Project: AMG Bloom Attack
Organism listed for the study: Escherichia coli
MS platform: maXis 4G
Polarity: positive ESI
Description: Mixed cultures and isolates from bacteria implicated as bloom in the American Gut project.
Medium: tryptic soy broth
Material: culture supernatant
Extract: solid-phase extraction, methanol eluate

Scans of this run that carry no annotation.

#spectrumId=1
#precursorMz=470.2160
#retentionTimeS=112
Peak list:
110.061 = 57
123.079 = 33
130.038 = 33
147.061 = 85
151.072 = 34
153.123 = 67
181.117 = 273
182.118 = 31
199.072 = 41
209.110 = 98
227.066 = 81
244.106 = 999
245.110 = 108
452.211 = 38

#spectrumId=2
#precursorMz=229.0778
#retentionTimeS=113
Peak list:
84.036 = 32
125.058 = 246
153.086 = 85
181.079 = 999
182.082 = 71
229.078 = 466

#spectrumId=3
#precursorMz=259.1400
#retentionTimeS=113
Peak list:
81.042 = 27
84.072 = 565
85.054 = 124
86.088 = 153
96.034 = 23
97.068 = 34
99.083 = 35
101.095 = 103
102.039 = 27
102.068 = 26
107.037 = 40
110.061 = 53
120.067 = 83
129.087 = 206
130.072 = 200
131.072 = 31
133.046 = 26
136.063 = 168
143.099 = 43
147.101 = 88
151.011 = 48
154.058 = 26
156.065 = 44
168.122 = 35
169.064 = 24
175.100 = 25
178.903 = 26
200.091 = 30
204.115 = 28
214.112 = 32
218.042 = 24
230.047 = 26
233.105 = 52
241.128 = 24
254.127 = 29
259.140 = 999

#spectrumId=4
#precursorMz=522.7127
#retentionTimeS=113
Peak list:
84.037 = 65
84.072 = 265
86.088 = 850
87.091 = 64
102.047 = 72
129.089 = 317
131.106 = 143
148.046 = 201
167.065 = 57
185.073 = 131
203.081 = 69
222.101 = 76
225.104 = 62
235.069 = 177
240.112 = 95
242.127 = 292
257.134 = 57
314.104 = 82
332.112 = 999
333.114 = 144
356.150 = 201
356.650 = 80
369.144 = 67
391.682 = 100
392.191 = 63
406.186 = 89
431.175 = 55
449.195 = 59
466.172 = 61
472.198 = 142
473.189 = 60
513.707 = 104
514.207 = 84
520.207 = 87
521.186 = 181
522.711 = 231

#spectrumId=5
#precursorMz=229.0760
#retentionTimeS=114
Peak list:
125.057 = 239
153.086 = 99
181.078 = 999
182.081 = 77
229.075 = 467

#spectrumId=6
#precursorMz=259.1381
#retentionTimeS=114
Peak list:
84.071 = 592
85.055 = 124
85.077 = 36
86.088 = 118
87.048 = 25
98.050 = 23
101.100 = 79
102.080 = 21
105.053 = 25
107.035 = 31
109.077 = 34
112.076 = 30
120.068 = 177
126.066 = 27
129.088 = 279
130.074 = 208
136.058 = 72
143.101 = 73
147.097 = 146
154.056 = 57
155.066 = 33
163.070 = 22
164.066 = 23
168.124 = 43
188.062 = 28
195.130 = 22
196.113 = 44
198.122 = 25
213.050 = 22
217.099 = 25
228.039 = 22
228.158 = 24
241.120 = 22
242.055 = 25
242.111 = 32
259.137 = 999

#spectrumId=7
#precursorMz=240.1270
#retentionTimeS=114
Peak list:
81.033 = 41
84.036 = 278
84.070 = 47
86.066 = 43
86.087 = 868
91.048 = 55
110.059 = 999
110.959 = 45
111.032 = 45
111.056 = 43
112.077 = 41
116.059 = 80
138.052 = 67
148.078 = 47
150.088 = 47
159.075 = 73
166.044 = 294
176.087 = 43
178.129 = 43
181.032 = 47
183.094 = 54
190.117 = 97
195.074 = 47
197.118 = 43
199.085 = 41
207.110 = 41
217.075 = 60
217.128 = 142
218.119 = 59
223.128 = 140
225.104 = 83
229.128 = 95
234.095 = 142
235.097 = 111
237.117 = 47
238.084 = 41

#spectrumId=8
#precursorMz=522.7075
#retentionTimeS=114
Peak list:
84.034 = 133
84.070 = 259
86.087 = 999
102.043 = 76
110.059 = 71
120.070 = 70
128.069 = 74
129.088 = 296
131.104 = 180
148.044 = 225
156.059 = 60
185.072 = 167
187.090 = 59
195.095 = 60
203.082 = 57
222.102 = 57
225.098 = 77
235.072 = 191
239.125 = 149
240.109 = 274
242.125 = 163
244.105 = 71
314.095 = 107
332.108 = 693
333.113 = 197
343.159 = 130
356.149 = 182
369.135 = 58
373.126 = 93
391.678 = 163
405.680 = 58
444.200 = 78
472.192 = 194
513.701 = 131
521.184 = 109
522.705 = 164

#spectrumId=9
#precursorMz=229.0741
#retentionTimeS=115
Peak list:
84.035 = 34
125.056 = 290
153.085 = 97
181.076 = 999
182.080 = 80
229.074 = 386

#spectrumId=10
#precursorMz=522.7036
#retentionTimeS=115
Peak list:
84.034 = 174
84.071 = 280
86.086 = 935
102.041 = 66
129.087 = 324
130.033 = 72
131.102 = 107
148.044 = 273
156.058 = 77
157.078 = 91
167.061 = 69
185.070 = 146
222.100 = 65
225.095 = 91
235.065 = 145
239.123 = 125
240.108 = 217
242.123 = 128
244.102 = 124
245.045 = 68
314.104 = 91
332.106 = 999
333.113 = 109
343.157 = 88
356.145 = 253
357.159 = 68
369.138 = 68
391.672 = 67
405.669 = 105
472.189 = 167
473.191 = 75
513.696 = 121
514.202 = 73
520.198 = 151
521.177 = 240
522.700 = 171

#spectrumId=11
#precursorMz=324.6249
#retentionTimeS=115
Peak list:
84.071 = 107
86.086 = 639
116.057 = 999
118.051 = 32
120.068 = 44
130.051 = 82
136.062 = 37
138.037 = 69
159.074 = 111
183.129 = 159
185.143 = 840
188.049 = 68
205.072 = 30
211.082 = 48
211.119 = 169
212.118 = 32
213.136 = 342
219.058 = 31
229.127 = 59
257.117 = 60
271.108 = 44
271.138 = 33
293.129 = 50
302.117 = 154

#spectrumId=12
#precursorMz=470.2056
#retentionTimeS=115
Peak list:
86.085 = 130
130.033 = 56
139.070 = 31
147.059 = 128
153.122 = 71
163.106 = 34
181.077 = 64
181.113 = 230
209.104 = 102
227.061 = 58
229.077 = 53
244.101 = 999
245.106 = 95
245.160 = 128
452.200 = 44

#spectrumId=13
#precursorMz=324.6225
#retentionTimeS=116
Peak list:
84.070 = 97
86.086 = 893
110.056 = 32
116.056 = 999
127.070 = 69
129.085 = 95
130.048 = 119
136.058 = 88
138.037 = 145
139.070 = 60
146.043 = 41
159.071 = 121
170.038 = 46
183.099 = 31
183.127 = 222
185.142 = 854
188.048 = 87
205.073 = 58
211.084 = 40
211.118 = 240
212.113 = 81
213.134 = 424
219.053 = 33
226.125 = 37
229.127 = 77
240.104 = 34
244.137 = 43
271.140 = 34
276.103 = 59
293.125 = 61
302.115 = 192

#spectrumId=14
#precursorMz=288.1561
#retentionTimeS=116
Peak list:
86.085 = 999
87.089 = 71
116.056 = 37
118.071 = 82
120.065 = 43
129.086 = 117
143.101 = 78
171.091 = 198
175.086 = 220
288.153 = 45

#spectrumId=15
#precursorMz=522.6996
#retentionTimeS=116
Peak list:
84.071 = 303
86.085 = 975
87.087 = 74
102.042 = 83
129.086 = 333
131.102 = 180
148.043 = 266
157.077 = 109
181.074 = 70
185.069 = 158
187.087 = 95
231.089 = 74
235.065 = 204
239.123 = 105
240.103 = 139
242.121 = 214
295.130 = 108
314.099 = 90
332.105 = 999
333.105 = 173
341.171 = 72
356.144 = 153
357.143 = 105
391.680 = 125
392.175 = 97
400.159 = 78
405.670 = 177
444.188 = 82
448.654 = 84
472.181 = 164
473.189 = 83
513.699 = 141
514.698 = 82
520.181 = 139
521.172 = 153
522.700 = 258

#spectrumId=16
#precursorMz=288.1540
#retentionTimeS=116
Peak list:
86.085 = 999
87.088 = 57
118.070 = 103
129.084 = 100
143.099 = 74
157.076 = 32
171.090 = 189
175.084 = 239
288.154 = 77

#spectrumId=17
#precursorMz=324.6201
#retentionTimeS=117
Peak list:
84.069 = 65
86.084 = 595
115.071 = 37
116.055 = 999
127.071 = 37
129.084 = 85
130.048 = 131
136.059 = 33
138.036 = 97
146.040 = 48
155.060 = 53
159.070 = 76
165.079 = 31
173.105 = 46
183.125 = 178
185.140 = 753
188.045 = 77
211.115 = 141
212.114 = 31
213.133 = 350
219.056 = 39
229.122 = 82
257.112 = 36
276.100 = 69
302.112 = 207

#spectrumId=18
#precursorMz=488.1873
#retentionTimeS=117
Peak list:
86.086 = 195
98.045 = 101
101.058 = 43
110.056 = 63
116.055 = 93
120.064 = 653
121.068 = 57
125.049 = 44
126.040 = 58
129.081 = 55
130.032 = 85
136.058 = 47
147.057 = 193
181.076 = 125
181.111 = 78
209.069 = 42
216.098 = 114
217.106 = 687
218.110 = 85
226.093 = 57
227.070 = 58
229.071 = 108
244.097 = 999
245.096 = 917
245.153 = 45
246.099 = 91
259.130 = 54
263.106 = 157
291.144 = 47
339.146 = 48
341.138 = 726
342.140 = 149
452.185 = 44
470.185 = 54
486.550 = 42
488.186 = 764

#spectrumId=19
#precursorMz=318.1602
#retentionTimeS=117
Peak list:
84.033 = 62
84.069 = 82
86.085 = 670
87.045 = 101
87.089 = 79
110.054 = 59
114.076 = 32
116.055 = 81
128.091 = 48
129.086 = 68
130.044 = 32
136.058 = 52
142.068 = 35
143.069 = 35
151.065 = 31
159.063 = 42
159.091 = 347
167.052 = 34
173.105 = 999
174.108 = 115
183.049 = 31
187.081 = 124
199.090 = 49
199.154 = 216
200.158 = 88
201.096 = 453
202.101 = 45
203.113 = 156
227.147 = 62
228.148 = 35
231.143 = 94
244.102 = 35
253.132 = 91
286.127 = 122
301.783 = 32
316.061 = 37

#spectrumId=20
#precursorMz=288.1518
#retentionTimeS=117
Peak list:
86.084 = 999
87.087 = 38
118.069 = 79
129.084 = 80
143.098 = 57
171.089 = 227
175.083 = 255
288.152 = 91

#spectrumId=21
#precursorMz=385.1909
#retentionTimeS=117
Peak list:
84.032 = 59
86.084 = 150
98.046 = 30
101.057 = 58
110.056 = 215
126.038 = 30
155.071 = 81
169.109 = 188
183.123 = 207
189.096 = 119
197.101 = 343
198.102 = 34
199.080 = 30
211.115 = 158
217.087 = 88
235.086 = 42
249.060 = 36
259.097 = 61
266.089 = 93
286.137 = 999
287.139 = 95
296.120 = 47
310.169 = 106
315.108 = 132
363.127 = 170
385.190 = 635

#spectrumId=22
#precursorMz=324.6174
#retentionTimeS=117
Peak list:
84.069 = 68
86.084 = 538
116.054 = 999
127.067 = 32
129.084 = 79
130.046 = 121
138.035 = 139
146.039 = 39
155.062 = 35
159.069 = 82
183.123 = 215
185.139 = 846
188.043 = 112
202.029 = 32
211.113 = 183
212.113 = 48
213.130 = 332
219.053 = 39
229.122 = 85
244.132 = 62
257.107 = 73
276.100 = 52
293.123 = 64
302.109 = 219
303.110 = 41

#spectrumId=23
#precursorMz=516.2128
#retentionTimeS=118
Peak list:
86.084 = 690
118.069 = 90
129.085 = 64
171.089 = 257
175.083 = 202
288.152 = 999
289.154 = 130

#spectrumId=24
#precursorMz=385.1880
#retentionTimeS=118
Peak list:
84.031 = 47
86.084 = 149
101.056 = 58
110.055 = 177
155.069 = 80
169.109 = 194
183.122 = 211
189.096 = 103
197.100 = 357
198.104 = 31
211.112 = 149
217.087 = 67
259.097 = 42
266.085 = 67
286.134 = 999
287.137 = 89
296.115 = 39
310.167 = 95
315.108 = 80
363.123 = 174
385.188 = 586

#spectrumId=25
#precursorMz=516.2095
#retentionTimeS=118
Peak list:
86.083 = 644
87.087 = 32
118.068 = 96
129.083 = 95
143.097 = 47
171.087 = 268
175.082 = 175
288.149 = 999
289.152 = 142

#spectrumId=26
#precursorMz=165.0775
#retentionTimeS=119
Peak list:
80.035 = 9
81.023 = 9
84.946 = 19
86.084 = 13
96.069 = 14
105.032 = 12
120.063 = 10
121.057 = 54
122.009 = 17
122.066 = 235
123.031 = 11
123.074 = 209
124.075 = 37
132.053 = 10
135.072 = 12
139.104 = 11
143.969 = 13
145.057 = 21
147.071 = 25
148.054 = 12
149.053 = 9
151.065 = 12
152.065 = 10
156.016 = 12
161.043 = 17
165.078 = 999

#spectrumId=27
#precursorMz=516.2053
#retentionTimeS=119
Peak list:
86.083 = 561
87.086 = 39
118.067 = 86
129.082 = 51
143.096 = 33
171.086 = 218
175.080 = 196
288.148 = 999
289.151 = 135

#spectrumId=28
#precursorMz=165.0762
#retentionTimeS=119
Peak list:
84.068 = 33
84.945 = 28
86.084 = 16
98.043 = 15
121.060 = 58
122.064 = 508
123.072 = 257
124.071 = 36
148.062 = 18
165.077 = 999

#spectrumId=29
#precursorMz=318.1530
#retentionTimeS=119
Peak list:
84.067 = 54
86.083 = 488
87.039 = 31
118.069 = 31
120.064 = 40
128.087 = 39
130.045 = 54
148.038 = 37
159.090 = 79
173.101 = 999
174.102 = 43
175.104 = 30
187.078 = 53
201.093 = 316
231.134 = 97

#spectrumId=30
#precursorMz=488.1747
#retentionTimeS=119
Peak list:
84.031 = 43
84.068 = 39
86.083 = 136
98.043 = 59
110.052 = 53
116.050 = 67
120.062 = 512
121.065 = 65
126.037 = 58
129.078 = 50
130.035 = 130
147.053 = 246
156.055 = 41
171.087 = 40
180.057 = 39
181.072 = 86
181.106 = 70
213.128 = 54
216.089 = 104
217.100 = 602
218.103 = 73
227.066 = 54
229.068 = 58
244.091 = 874
245.091 = 775
245.143 = 52
246.093 = 168
263.095 = 115
288.146 = 65
324.107 = 42
341.127 = 601
342.131 = 107
406.173 = 61
471.141 = 39
485.254 = 61
488.176 = 999

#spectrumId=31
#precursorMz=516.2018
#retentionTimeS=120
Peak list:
86.082 = 441
118.067 = 66
129.081 = 37
171.085 = 254
175.080 = 168
288.145 = 999
289.148 = 141

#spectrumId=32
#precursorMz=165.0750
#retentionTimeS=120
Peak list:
84.941 = 10
108.061 = 11
120.063 = 15
121.060 = 42
122.064 = 326
123.070 = 136
124.074 = 24
143.972 = 15
147.068 = 11
165.075 = 999

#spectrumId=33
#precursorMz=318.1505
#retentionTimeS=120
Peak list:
84.068 = 33
86.082 = 364
87.039 = 35
110.051 = 44
116.053 = 44
128.086 = 41
147.051 = 34
173.100 = 999
174.102 = 59
199.146 = 37
201.091 = 391
231.133 = 53

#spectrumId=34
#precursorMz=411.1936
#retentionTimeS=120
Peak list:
116.051 = 85
136.052 = 166
171.119 = 66
199.112 = 41
213.089 = 999
214.092 = 118
227.079 = 43

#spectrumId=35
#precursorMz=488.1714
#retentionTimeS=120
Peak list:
84.030 = 55
84.067 = 108
86.081 = 120
98.042 = 66
110.053 = 64
116.053 = 82
120.060 = 565
121.064 = 105
126.033 = 77
130.029 = 128
130.043 = 108
147.053 = 368
148.035 = 58
156.054 = 55
171.038 = 52
171.085 = 69
181.109 = 70
195.079 = 58
198.081 = 76
212.099 = 78
216.089 = 155
217.097 = 743
218.090 = 67
227.062 = 55
244.090 = 999
245.088 = 728
246.096 = 127
263.103 = 54
288.149 = 66
302.065 = 92
314.121 = 52
341.128 = 920
342.128 = 237
406.171 = 66
485.244 = 76
488.173 = 824

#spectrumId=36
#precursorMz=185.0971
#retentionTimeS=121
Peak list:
86.081 = 473
87.083 = 15
112.093 = 105
114.072 = 40
128.035 = 15
140.084 = 107
157.106 = 148
158.110 = 18
185.097 = 999

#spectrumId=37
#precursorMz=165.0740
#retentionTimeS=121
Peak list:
121.054 = 33
122.063 = 354
123.070 = 231
124.074 = 18
147.065 = 31
165.074 = 999

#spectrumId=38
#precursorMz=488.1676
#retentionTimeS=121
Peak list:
84.031 = 38
86.082 = 41
98.043 = 47
110.051 = 79
116.049 = 38
120.059 = 682
121.064 = 64
126.034 = 64
129.081 = 36
130.041 = 173
136.051 = 47
147.051 = 247
195.078 = 98
198.088 = 47
212.090 = 62
216.086 = 157
217.096 = 657
217.132 = 36
218.101 = 116
227.062 = 42
234.095 = 51
235.076 = 39
244.088 = 995
245.087 = 999
246.086 = 133
263.098 = 43
284.060 = 45
288.141 = 152
302.067 = 69
314.116 = 54
341.123 = 891
342.126 = 160
343.123 = 36
406.164 = 104
436.181 = 45
488.170 = 934

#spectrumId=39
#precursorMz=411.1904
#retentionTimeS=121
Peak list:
116.050 = 81
136.052 = 142
171.121 = 103
199.112 = 48
213.087 = 999
214.091 = 100
227.076 = 63

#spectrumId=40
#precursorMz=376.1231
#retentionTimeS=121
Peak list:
84.030 = 41
84.067 = 82
86.082 = 75
110.051 = 84
116.049 = 144
129.078 = 41
130.029 = 51
136.053 = 282
156.054 = 52
168.049 = 33
175.060 = 32
198.095 = 44
233.089 = 999
234.092 = 66
248.130 = 37
251.103 = 38
253.112 = 39
261.080 = 592
262.082 = 115
272.106 = 43
279.088 = 173
